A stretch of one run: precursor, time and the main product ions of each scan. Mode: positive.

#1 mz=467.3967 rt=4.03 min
110.0763 7
123.0709 8
130.0532 7
205.0405 7
223.0123 9
281.0164 7
312.0904 7
321.1416 9
332.0715 8
381.1864 8
392.1357 8
404.3498 7
465.3875 16
467.3987 100

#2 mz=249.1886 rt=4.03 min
92.0811 14
108.0831 17
127.0276 14
127.0989 100
142.1524 15
142.9994 15
146.0907 14
157.0982 15
183.1503 28
198.1714 40
205.1763 16
210.1779 16
218.1736 14
219.1807 14

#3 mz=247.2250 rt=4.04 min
98.0980 14
105.0692 8
112.1109 13
125.0369 9
125.9845 8
126.0247 8
127.0987 100
148.1134 12
182.9598 8
183.1502 12
186.0957 9
202.9570 9
210.1717 26
219.1760 15

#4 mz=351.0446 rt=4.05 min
114.1026 5
119.0573 7
142.0609 17
147.0641 6
156.0681 16
176.0568 5
209.0669 5
234.9812 14
236.9769 8
240.0996 100
241.1060 20
242.0994 6
319.0182 8
349.1805 12

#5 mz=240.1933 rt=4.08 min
95.0862 22
125.1193 23
126.9760 25
135.0792 23
163.1112 24
173.0593 21
174.1527 29
194.1934 70
199.0660 22
201.1577 23
206.1825 22
208.1863 100
222.1828 65
240.1973 33

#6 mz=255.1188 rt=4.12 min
97.0110 8
104.0231 7
113.1091 7
123.0817 7
127.1014 7
140.1435 7
152.0615 20
165.0690 42
166.0741 21
167.0853 100
168.0880 16
175.0834 7
199.0966 8
219.1297 7

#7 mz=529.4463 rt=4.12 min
107.9691 7
164.1434 32
190.1571 7
303.2427 11
304.2454 9
310.2792 9
346.2853 7
357.1033 7
388.2934 7
402.3107 45
403.3101 14
404.3272 8
487.4360 14
529.4480 100

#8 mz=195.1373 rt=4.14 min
93.0863 4
101.9493 5
110.9590 5
125.0390 4
131.0580 8
132.0679 100
133.0717 9
145.0743 50
146.0794 17
156.9633 4
159.0908 6
175.0519 4
187.1214 11
195.1368 23

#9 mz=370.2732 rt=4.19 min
127.0635 15
135.1027 17
147.1137 26
149.1178 19
154.9355 18
160.1142 16
162.1287 57
180.0240 16
190.1569 21
193.1700 16
207.1913 18
214.1300 15
300.2304 15
370.2739 100

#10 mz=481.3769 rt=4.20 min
191.1247 17
193.1412 19
217.1167 20
231.1815 19
237.1167 16
251.1235 30
263.1153 17
312.1151 17
342.6757 17
344.0918 17
421.3537 22
479.2328 18
479.3722 27
481.3795 100

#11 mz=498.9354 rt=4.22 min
140.0730 21
202.0959 21
240.1047 23
253.1585 20
268.9663 22
315.0258 21
349.6626 23
387.1699 26
397.8512 49
421.2200 20
439.8604 100
441.3515 21
442.3586 20
496.3344 23

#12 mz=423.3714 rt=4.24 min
105.0323 10
124.1149 14
124.9922 13
125.1168 11
151.0044 9
173.1323 11
222.9880 11
256.1307 14
269.2252 10
289.9771 11
335.1751 13
357.0881 9
363.1117 11
423.3731 100

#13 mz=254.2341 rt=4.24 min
98.0971 11
113.0588 6
127.0985 100
128.1023 17
130.0166 5
142.1617 14
167.0855 13
168.0636 6
171.1492 6
183.1494 23
184.1499 8
197.1631 17
225.1956 5
230.1534 6

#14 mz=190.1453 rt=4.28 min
91.0432 7
107.0077 8
108.0694 40
109.0700 14
118.0474 7
119.0876 7
121.0769 45
122.0768 14
132.0684 100
133.0692 16
145.0753 43
146.0821 21
161.0311 7
190.1452 69

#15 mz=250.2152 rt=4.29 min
108.0230 59
131.0764 56
132.0671 56
133.0294 63
135.1148 100
136.1114 57
152.1107 56
161.1317 58
180.0959 63
182.0697 60
194.1544 59
201.1632 57
208.1813 67
220.0736 59

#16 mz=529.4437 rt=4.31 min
138.0803 7
218.2144 8
425.1005 7
425.1333 8
445.4234 9
457.9939 7
480.4874 7
485.3726 7
486.3509 7
487.4341 26
488.4373 10
511.4105 7
514.2408 7
529.4434 100

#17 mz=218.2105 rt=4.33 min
95.0840 14
96.0901 16
109.1042 27
110.1033 11
118.9095 11
120.0799 14
129.0677 11
130.9397 15
137.0883 11
170.1887 100
171.1923 23
173.1324 13
189.0389 11
208.0377 11

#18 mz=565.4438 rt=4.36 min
122.0925 12
139.0363 11
213.1293 12
226.9615 15
231.0272 11
395.4808 11
406.2389 11
429.2473 11
430.7248 12
449.6680 12
506.8400 12
509.3611 11
523.4335 25
565.4518 100

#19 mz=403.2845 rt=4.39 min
144.1201 17
151.0243 18
155.0792 16
157.0632 18
168.0175 24
197.1332 17
201.1436 18
206.1591 17
246.0747 23
286.1326 17
302.0883 16
345.1335 16
401.2662 20
403.2852 100

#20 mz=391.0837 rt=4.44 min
117.0571 3
121.0652 49
122.0684 3
131.0739 4
135.0787 4
143.0723 44
144.0754 7
147.0697 2
150.0897 8
162.0907 11
221.9910 90
222.9922 9
223.9893 100
224.9932 15

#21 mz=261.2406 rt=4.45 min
98.0961 12
127.0992 100
137.0954 7
142.1574 7
156.1747 14
164.0250 6
167.0798 7
182.1900 9
183.1482 36
196.1453 7
197.1618 8
198.1857 8
211.1877 6
224.1370 7

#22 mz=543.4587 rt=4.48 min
192.0997 9
256.9088 8
391.0721 11
395.4816 18
395.9873 11
396.4864 10
414.2400 9
450.8882 8
496.2012 9
501.4525 19
502.4608 15
507.5114 9
541.2753 11
543.4619 100

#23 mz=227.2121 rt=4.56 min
101.0869 44
101.9514 43
105.0726 77
107.0633 46
121.0998 82
123.1165 100
125.0435 46
145.1004 70
147.1170 90
149.0563 43
149.1328 96
175.1448 44
189.0555 44
193.0801 48

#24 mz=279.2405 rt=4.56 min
95.0842 32
100.0790 32
100.9929 31
121.1093 31
127.0990 100
135.1194 59
153.1003 32
174.1263 34
186.1037 29
202.1522 29
210.2134 29
212.9432 29
277.1428 29
279.2416 32

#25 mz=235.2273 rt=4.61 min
119.0486 61
126.1297 46
135.1219 46
140.0519 49
147.9827 43
149.0085 42
151.0781 42
172.1651 45
181.0482 49
182.9329 42
192.1388 94
193.1384 44
215.0833 71
235.2274 100

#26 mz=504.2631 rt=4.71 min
135.1124 6
211.0481 6
245.1013 7
276.0174 6
324.1510 6
325.1299 6
338.2575 6
408.3299 7
417.2099 7
486.2525 13
487.2620 13
488.2620 6
496.7862 8
504.2652 100

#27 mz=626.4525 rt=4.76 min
124.0310 18
175.1313 18
182.0486 18
229.1136 17
266.0841 18
267.0524 17
275.0469 17
341.1672 18
353.1476 17
422.6515 20
427.1599 21
584.2957 18
605.2624 17
626.4550 100

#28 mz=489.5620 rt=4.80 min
156.0803 100
171.0544 32
274.1743 33
289.1378 30
301.1857 44
340.1387 46
417.0885 31
423.8382 31
463.8757 32
464.2348 31
464.5470 31
474.7301 33
477.8873 32
479.1898 33

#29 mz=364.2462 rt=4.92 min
93.0692 71
96.9975 60
97.8520 49
108.0914 49
125.0967 59
138.0993 49
140.0378 60
141.0665 52
165.0871 64
179.1200 70
188.9164 50
195.1017 50
221.1203 100
301.0552 50

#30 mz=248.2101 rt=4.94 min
94.0709 20
101.9472 20
105.0059 22
134.0944 33
147.1180 19
156.9759 19
164.1405 32
167.9169 22
204.1665 19
206.1906 100
207.1633 22
207.1979 20
231.0664 19
246.1371 20

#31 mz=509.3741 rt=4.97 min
121.0304 13
162.1289 14
191.1024 12
193.1216 12
197.1414 14
221.1379 14
222.1510 12
236.1429 11
265.1202 12
268.1261 14
281.2263 11
282.2518 14
451.0613 15
509.3739 100

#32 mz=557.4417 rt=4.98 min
164.1429 100
169.0922 20
236.0971 21
326.2867 21
338.2831 26
345.1333 21
364.0571 20
389.4483 21
408.3195 47
422.6711 19
452.3007 19
515.4351 44
516.4369 19
557.4445 86

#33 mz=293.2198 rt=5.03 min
107.0840 16
108.0851 16
152.0876 17
153.0684 15
156.9934 21
160.1054 16
160.1359 18
163.0849 100
164.0944 31
165.0972 15
177.1007 16
191.1081 18
259.1851 16
275.2144 46

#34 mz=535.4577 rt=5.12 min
114.0917 16
134.9900 10
236.1706 10
309.2553 32
352.3015 18
373.2332 11
408.3173 58
409.3279 19
436.3869 20
450.4101 12
479.6813 11
532.3694 12
533.3984 10
535.4575 100

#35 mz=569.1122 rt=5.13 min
129.0675 24
131.0484 60
171.0793 100
172.0869 43
173.0924 25
183.0417 40
232.0234 32
244.0248 24
251.0034 62
253.0012 40
268.0960 24
390.0302 47
392.0269 29
409.0710 25

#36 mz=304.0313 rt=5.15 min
144.0963 31
171.0772 53
178.0429 35
189.0121 32
198.0425 32
201.0280 35
210.0299 55
237.0169 100
242.1290 33
255.0253 40
257.0119 32
261.0212 32
263.1605 35
274.2254 36

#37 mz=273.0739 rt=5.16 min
121.1050 97
146.0979 86
146.1148 79
169.0510 77
169.1002 77
170.9504 94
204.1780 100
205.0947 93
211.0340 93
212.2036 89
213.1672 82
237.1076 76
245.1079 92
271.1494 80

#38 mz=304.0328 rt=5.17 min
135.1171 42
137.0044 38
150.0011 41
154.0572 46
166.0676 43
171.0204 39
172.0813 37
201.0475 45
210.0288 100
213.0594 38
220.9921 39
222.0886 38
269.0753 40
302.2783 40

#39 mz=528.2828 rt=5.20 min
95.0104 13
148.1108 13
189.1239 11
195.0151 12
202.9766 12
226.1674 11
239.1741 10
252.1081 13
323.0484 10
422.0154 10
422.2057 16
423.2061 14
492.9524 13
528.2816 100

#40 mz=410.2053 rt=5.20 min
102.0576 14
118.0495 13
154.9254 13
172.0187 14
223.0595 14
229.9151 17
234.1452 100
303.0643 13
306.1999 53
307.2128 15
315.2198 14
317.2052 16
348.2533 15
410.2064 17

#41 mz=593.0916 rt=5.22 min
205.0197 15
223.0331 6
247.0310 10
341.0962 9
342.1085 6
367.0761 100
368.0797 18
379.1723 6
385.0894 6
432.1054 4
501.1613 4
590.4133 6
591.1000 10
593.0994 8

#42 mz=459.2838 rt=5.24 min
97.0660 22
97.0814 6
148.1106 52
149.1149 7
170.1176 100
171.1181 22
216.1353 6
256.0356 6
266.1739 20
267.1711 7
273.0993 8
282.2788 6
286.2719 7
459.2775 6

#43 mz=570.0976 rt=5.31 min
131.0501 33
166.0112 65
171.0782 100
172.0859 41
183.0404 52
184.0221 29
226.0325 35
240.1004 33
250.0394 31
251.0025 48
253.0043 51
280.0426 38
392.0315 29
524.2539 34

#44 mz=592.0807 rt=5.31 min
128.0612 8
244.1301 9
248.0151 16
252.1410 9
304.0454 9
341.0948 12
344.6932 9
350.0940 8
365.0576 11
367.0751 77
368.0582 100
369.0642 20
383.1193 9
386.0617 11

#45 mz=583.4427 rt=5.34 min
114.0937 67
142.0850 100
156.1017 28
184.0702 19
192.0940 19
283.0145 19
293.1512 19
331.2660 21
343.2637 24
350.1796 18
454.1646 20
492.1704 19
523.2701 29
580.8212 18

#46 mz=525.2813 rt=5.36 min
139.0570 20
247.9978 18
267.1328 18
269.1565 21
269.1990 21
301.2339 19
367.8102 21
378.8924 20
422.1346 18
439.1574 20
465.2544 46
466.2605 21
490.2292 18
525.2850 100

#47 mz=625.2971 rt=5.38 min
137.0629 6
164.1548 6
175.1151 6
235.1561 6
261.0272 6
262.1248 6
267.2209 8
309.1436 6
317.2371 6
407.9691 6
505.2520 8
565.2781 6
622.0247 7
625.2974 100

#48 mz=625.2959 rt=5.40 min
133.0754 5
203.1072 8
214.0629 5
259.0953 6
365.2239 5
368.7084 6
377.7126 11
378.7266 5
505.2529 13
506.2594 7
565.1161 5
565.2734 11
566.2723 7
625.2969 100

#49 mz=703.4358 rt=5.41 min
133.0983 10
135.1126 10
166.0626 12
220.0914 9
332.2127 10
397.2398 11
422.3358 9
427.2004 9
588.4681 10
638.7264 10
647.1992 10
661.2944 12
701.3410 10
703.4354 100

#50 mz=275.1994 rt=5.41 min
99.9895 61
111.0094 61
111.0849 60
143.0812 60
144.0627 66
145.0989 62
149.1250 61
171.0882 72
176.1253 71
177.0033 64
177.1145 74
178.1357 62
190.1331 64
192.9316 100

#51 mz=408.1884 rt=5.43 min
130.9694 27
149.1323 100
191.0397 41
191.0943 31
230.0572 28
233.0522 28
245.0455 27
261.0264 32
263.0609 30
272.0625 89
345.0580 40
363.0562 49
367.2044 28
381.0765 33

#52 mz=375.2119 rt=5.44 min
103.0554 20
104.0619 17
105.0671 18
130.0863 100
133.0662 20
201.0702 18
202.1384 19
215.1534 18
267.1139 22
270.0885 18
278.1777 20
313.1213 17
315.1566 20
375.2135 29

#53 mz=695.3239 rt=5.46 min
123.1239 11
136.0791 10
137.0582 10
272.0645 12
288.9347 10
329.1946 10
335.1759 10
376.2175 13
520.2027 11
533.2777 13
598.3196 10
691.3151 12
692.2953 25
695.3262 100

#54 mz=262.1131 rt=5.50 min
96.9425 53
105.0716 54
118.0322 55
124.9722 54
130.9998 54
138.0967 55
147.0325 58
149.0097 100
156.0371 57
189.0856 61
191.0260 54
209.0406 59
215.0188 60
217.0393 59

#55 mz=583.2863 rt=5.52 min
136.0045 7
159.0797 7
166.0701 7
205.1969 7
336.2144 7
348.1491 7
387.6786 7
392.7618 7
464.2396 8
504.1276 7
524.2612 12
564.2735 7
565.2746 9
583.2859 100

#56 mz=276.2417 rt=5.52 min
107.0879 20
133.0591 17
133.0993 26
147.1121 14
149.1211 17
151.0338 14
183.1129 14
190.1385 20
196.8759 14
197.0575 14
217.1917 20
234.2197 100
235.2241 36
242.1904 14

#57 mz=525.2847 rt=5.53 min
90.9786 54
126.0692 67
148.0598 60
173.0904 55
177.1275 60
192.9417 58
197.0910 66
231.1409 67
249.1621 100
255.1370 82
325.1415 74
357.1475 54
376.7148 59
505.2856 55

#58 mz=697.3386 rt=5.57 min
97.1052 9
115.0418 8
184.0703 11
227.1412 9
319.1932 8
382.0878 10
391.1978 8
430.2617 9
434.0929 8
453.7491 9
635.3153 9
666.2263 8
694.2171 9
697.3406 100

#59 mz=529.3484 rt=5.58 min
109.0985 18
194.1212 31
211.1869 24
269.1634 18
277.2110 19
289.0630 22
291.1511 22
348.0973 18
387.7533 18
393.1960 18
460.2456 18
509.3192 21
527.3377 74
529.3452 100

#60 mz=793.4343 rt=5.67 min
173.1035 9
189.1622 10
200.9543 9
221.1405 10
288.9107 9
333.1924 8
348.2197 10
373.1811 9
378.1726 10
395.7414 11
691.1947 11
737.4239 11
764.2717 12
793.4312 100

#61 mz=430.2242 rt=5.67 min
93.0747 15
149.0617 14
158.0597 15
158.9623 24
207.1114 15
233.0128 14
268.2042 14
308.1296 14
333.1634 19
351.7306 16
360.7455 15
370.3033 26
383.4115 14
430.2240 100

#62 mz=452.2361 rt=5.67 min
160.1205 19
161.1396 15
217.1896 16
233.0519 16
239.1094 18
259.0822 16
263.1310 20
342.1374 16
386.2967 17
403.3196 33
421.3080 16
450.2387 27
450.2634 19
452.2350 100

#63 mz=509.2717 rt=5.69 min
120.9998 10
127.0409 12
145.0988 11
155.0295 13
173.1298 15
259.2938 10
295.1515 10
296.1233 10
309.0982 10
313.1562 11
373.1726 22
422.7937 10
507.2550 14
509.2737 100

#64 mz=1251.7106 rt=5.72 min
377.1521 16
383.1316 17
422.1438 20
462.1140 16
482.8731 18
637.3533 100
638.3570 60
639.3586 17
644.1805 18
675.3452 17
687.4421 18
690.3537 15
741.3237 15
1120.3120 16

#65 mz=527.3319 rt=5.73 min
98.0606 5
104.1024 5
132.0717 6
242.1102 5
271.0213 5
297.1586 5
351.2347 5
355.1544 5
358.6661 5
446.2643 5
453.4019 5
509.3260 7
525.3213 10
527.3328 100

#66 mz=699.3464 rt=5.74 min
119.0811 11
151.1367 11
173.1325 17
217.1579 12
279.1045 12
287.2345 13
307.0292 16
341.1923 13
343.1471 12
415.2573 12
421.3547 14
533.2788 14
679.2603 14
699.3514 100

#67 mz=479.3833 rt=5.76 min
95.0898 20
116.0730 77
158.0808 35
167.0099 23
184.0705 28
188.1096 20
239.9592 19
255.1028 19
304.2568 20
314.1991 21
325.1152 22
419.2852 25
420.3118 59
479.3848 100

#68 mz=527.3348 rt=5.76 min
104.1051 17
140.1080 18
169.0841 21
179.0875 19
184.0770 30
251.1607 18
254.0676 23
277.1382 17
331.1681 19
357.2074 33
509.3193 21
510.3179 18
525.3178 85
527.3336 100

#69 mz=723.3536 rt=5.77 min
95.0880 6
154.0522 6
257.0617 6
259.1176 6
356.1977 6
376.2285 6
381.1819 6
388.9220 7
389.2294 6
505.3351 6
510.2502 6
657.2009 7
720.3719 6
723.3568 100

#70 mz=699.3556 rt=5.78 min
143.0849 6
187.1449 9
267.2097 8
283.1653 5
285.2187 5
319.1826 5
372.1555 5
428.0931 5
451.1415 5
508.2741 5
518.1703 5
538.3136 7
630.2441 6
699.3530 100

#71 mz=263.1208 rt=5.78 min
115.0589 15
131.0010 24
131.0809 17
149.0101 16
149.0277 17
150.0669 17
156.0334 18
161.0999 15
163.1416 16
191.1024 20
192.0196 16
227.0153 15
245.0671 16
261.1290 100

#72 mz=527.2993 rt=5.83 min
125.0011 20
137.0596 56
168.0790 48
175.0747 16
184.0719 24
185.0794 16
203.1034 100
203.1437 23
204.1113 23
217.1543 21
227.1756 19
255.1332 19
257.1569 32
525.3219 24

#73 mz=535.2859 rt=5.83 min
139.1111 8
158.9981 16
175.1071 9
199.1438 9
202.1352 9
263.1502 8
264.1274 10
282.1078 8
293.0489 11
307.2498 8
414.2476 9
445.2090 8
533.2687 11
535.2864 100

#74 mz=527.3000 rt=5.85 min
149.1322 21
161.0941 34
175.0696 20
184.0732 30
203.1040 100
221.1541 26
255.1409 23
275.1584 20
313.1147 22
357.2012 20
389.2490 23
437.2624 26
510.3446 22
525.3247 54

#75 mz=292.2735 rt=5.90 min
105.0692 17
118.9227 19
126.0247 18
135.0802 25
149.0910 16
151.1182 19
162.1189 17
163.0325 17
163.1189 17
207.0516 17
214.1270 17
247.9044 24
251.2559 17
292.2741 100

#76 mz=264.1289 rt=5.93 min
98.9782 29
125.0302 20
131.0019 100
133.0410 20
133.0979 35
147.0311 38
149.0097 41
156.0385 36
157.1106 24
170.9945 35
173.0092 20
191.0235 52
233.0279 32
255.1224 35

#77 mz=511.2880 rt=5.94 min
127.0411 4
143.0232 2
171.0773 2
197.1333 2
224.1035 4
225.1125 2
231.1876 2
266.1261 2
280.1790 2
375.1875 3
397.1727 3
449.2618 3
509.2907 6
511.2900 100

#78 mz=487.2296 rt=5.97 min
135.1133 24
137.0596 38
163.0786 17
203.1069 19
204.1103 18
205.1167 17
229.1202 20
267.1712 18
299.1980 41
337.1796 18
367.1851 90
397.1880 19
427.2095 27
487.2316 100

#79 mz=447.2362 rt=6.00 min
105.0711 23
149.1297 19
161.1294 19
171.0776 32
197.0994 20
215.1071 36
236.1499 100
236.1856 19
267.1651 32
281.1093 23
331.1576 21
381.2090 21
387.2166 24
428.3443 30

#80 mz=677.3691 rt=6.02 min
214.1586 8
241.0859 8
245.2294 9
317.1977 8
337.2691 8
345.2039 10
349.2638 10
439.2159 9
474.1867 9
507.7083 8
549.2372 8
571.2487 8
660.3926 9
677.3713 100

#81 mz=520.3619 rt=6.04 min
125.0634 6
139.0735 6
184.0812 7
195.0011 5
202.1465 6
236.1467 14
238.0641 5
268.9738 6
347.6702 6
366.1472 6
417.1041 6
435.1299 6
477.3344 6
520.3629 100

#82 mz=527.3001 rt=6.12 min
107.0893 37
123.1134 31
137.0597 100
168.0765 40
189.0911 28
203.1090 40
213.1630 44
215.1027 35
229.1244 44
243.1355 33
255.1373 78
257.1525 52
271.2083 39
525.3151 57

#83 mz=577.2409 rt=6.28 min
110.0721 7
293.1774 7
304.9920 100
305.9955 7
306.9873 9
331.1687 7
353.1881 7
353.2608 11
354.2586 9
367.2194 7
392.6873 7
401.2397 7
432.2168 7
491.2837 7

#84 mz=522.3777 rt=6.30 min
125.0012 7
144.1008 8
184.0727 30
202.1438 5
236.1487 41
247.2438 7
265.2465 7
278.1974 5
339.2885 7
340.2868 7
360.1789 5
433.2848 6
483.3187 7
522.3798 100

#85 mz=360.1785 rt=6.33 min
95.0880 35
158.9919 35
164.9232 35
200.0441 34
205.0374 39
210.0547 40
228.0602 62
239.9966 34
279.1563 66
293.0509 55
309.2172 34
351.1749 38
358.1687 43
360.1768 100

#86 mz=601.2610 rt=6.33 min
134.1127 9
135.1150 11
137.0952 10
213.1320 10
213.1553 12
224.1607 10
330.1770 12
339.2856 10
364.2620 10
383.7352 11
461.4377 11
469.1261 10
525.3239 13
601.2636 100

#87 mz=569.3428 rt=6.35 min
104.1073 24
143.1111 10
184.0721 62
234.1775 10
278.9082 11
417.2183 11
445.2728 17
487.0624 13
491.3145 22
509.3241 16
510.3248 13
527.2385 11
551.3342 66
569.3470 100

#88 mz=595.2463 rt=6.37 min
182.9952 5
264.9701 11
282.9798 15
300.9924 8
313.2013 4
357.0120 4
369.2369 6
375.0221 5
467.2020 4
533.2777 6
535.2328 5
559.2277 6
578.2479 6
595.2473 100

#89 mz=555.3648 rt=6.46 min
137.1304 9
223.0945 9
239.2364 16
241.1015 11
275.1711 8
313.2721 19
323.1501 9
337.1667 11
341.1536 9
441.2148 12
495.3499 9
553.2339 7
553.3463 14
555.3653 100

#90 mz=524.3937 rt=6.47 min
133.1033 40
137.0586 76
149.0943 33
151.1110 35
163.0757 28
175.0741 45
201.0903 35
231.1366 34
241.1246 50
243.1367 28
255.1376 45
257.1553 26
407.2560 39
524.3947 100

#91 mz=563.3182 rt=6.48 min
104.1093 8
121.0656 7
121.1050 7
145.0702 7
175.1548 7
177.0325 7
203.1016 7
342.1711 6
344.2468 7
393.2005 7
454.3307 7
493.2949 8
507.3046 17
563.3191 100

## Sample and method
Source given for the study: Scleractinia
MS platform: maXis
Preparation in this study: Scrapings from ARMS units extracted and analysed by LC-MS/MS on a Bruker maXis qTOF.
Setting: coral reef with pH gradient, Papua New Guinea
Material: ARMS unit scrapings
Method: maXis qTOF LC-MS
Title: Papua New Guinea pH gradient ARMS
Repository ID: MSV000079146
